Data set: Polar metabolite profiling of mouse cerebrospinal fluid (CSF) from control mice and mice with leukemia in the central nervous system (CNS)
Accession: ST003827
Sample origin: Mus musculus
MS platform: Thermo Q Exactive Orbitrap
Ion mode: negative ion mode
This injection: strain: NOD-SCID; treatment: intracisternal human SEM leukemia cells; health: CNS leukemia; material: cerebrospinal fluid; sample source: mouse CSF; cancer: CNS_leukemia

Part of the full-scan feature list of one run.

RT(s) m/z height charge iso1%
1040 163.964 2.2e6 - -
1040 950.692 1.8e6 - -
1040 970.688 1.7e6 - -
1040 165.973 1.6e6 - -
1040 129.019 1.6e6 - -
1040 686.281 1.2e6 2 71
1040 311.930 1.2e6 - -
1040 271.938 1.2e6 - -
1040 162.967 1.2e6 - -
1040 614.803 1.1e6 - -
1040 760.758 1.1e6 - -
1040 190.944 9.1e5 - -
1040 156.955 7.9e5 - -
1040 580.314 7.3e5 - -
1040 377.903 6.5e5 1 41
1040 813.738 6.5e5 - -
1040 183.984 6.5e5 - -
1040 185.976 6.4e5 - -
1040 508.851 5.5e5 - -
1040 103.028 4.3e5 - -
1040 917.702 4.0e5 - -
1041 526.829 2.6e6 - -
1041 633.297 1.3e6 - -
1042 96.988 4.5e6 - -
1042 401.370 4.3e6 - -
1042 453.851 3.6e6 - -
1042 295.405 1.5e6 - -
1042 228.920 1.4e6 - -
1042 100.002 1.1e6 - -
1042 334.876 1.0e6 - -
1042 82.975 7.0e5 - -
1042 389.878 6.5e5 - -
1042 732.095 6.4e5 - -
1042 951.194 5.1e5 - -
1042 354.893 4.2e5 - -
1043 335.900 4.8e6 - -
1043 190.955 3.8e6 - -
1043 270.929 1.0e6 - -
1043 767.418 8.2e5 - -
1043 416.900 6.3e5 - -
1043 168.962 6.0e5 - -
1043 643.799 5.1e5 - -
1043 334.914 4.3e5 - -
1044 228.941 6.1e5 - -
1045 230.936 2.7e6 - -
1045 547.828 2.0e6 1 45
1045 860.052 1.3e6 - -
1045 789.408 1.2e6 - -
1045 826.734 1.2e6 - -
1045 162.967 1.2e6 - -
1045 277.925 1.1e6 - -
1045 855.731 5.0e5 - -
1045 367.873 5.0e5 - -
1045 440.830 4.0e5 - -
1046 189.943 1.5e6 - -
1046 228.923 1.4e6 - -
1046 124.972 5.8e5 - -
1048 294.921 7.3e5 - -
1048 99.009 1.0e6 - -
1048 885.699 8.0e5 - -
1048 237.932 4.6e5 - -
1048 313.918 4.4e5 - -
1050 164.964 1.8e6 - -
1050 168.973 4.4e5 - -
1051 726.752 1.3e6 - -
1051 852.715 6.6e5 - -
1051 100.987 6.1e5 - -
1051 188.956 5.5e5 - -
1051 938.679 4.7e5 - -
1051 350.930 4.0e5 - -
1053 567.803 1.7e6 - -
1053 832.715 8.5e5 - -
1053 905.694 6.5e5 - -
1053 991.662 5.2e5 - -
1054 620.786 2.0e6 - -
1054 673.770 1.5e6 1 18
1054 799.731 1.3e6 - -
1054 461.838 1.2e6 - -
1054 746.747 1.2e6 - -
1054 779.735 1.1e6 - -
1054 662.778 7.0e5 - -
1054 880.696 5.6e5 - -
1054 674.271 4.8e5 2 58
1054 227.022 4.7e5 - -
1054 100.989 4.4e5 - -
1054 841.707 4.3e5 - -
1054 227.966 4.3e5 - -
1055 587.799 8.7e5 1 21
1056 946.670 1.6e6 1 24
1056 640.782 1.2e6 - -
1056 342.884 1.2e6 1 9
1056 162.968 1.0e6 - -
1056 774.732 4.9e5 - -
1056 376.870 4.8e5 - -
1056 376.371 4.5e5 - -
1056 681.757 4.4e5 - -
1057 562.800 4.1e6 - -
1057 840.705 3.4e6 - -
1057 734.738 1.8e6 - -
1057 693.766 1.2e6 - -
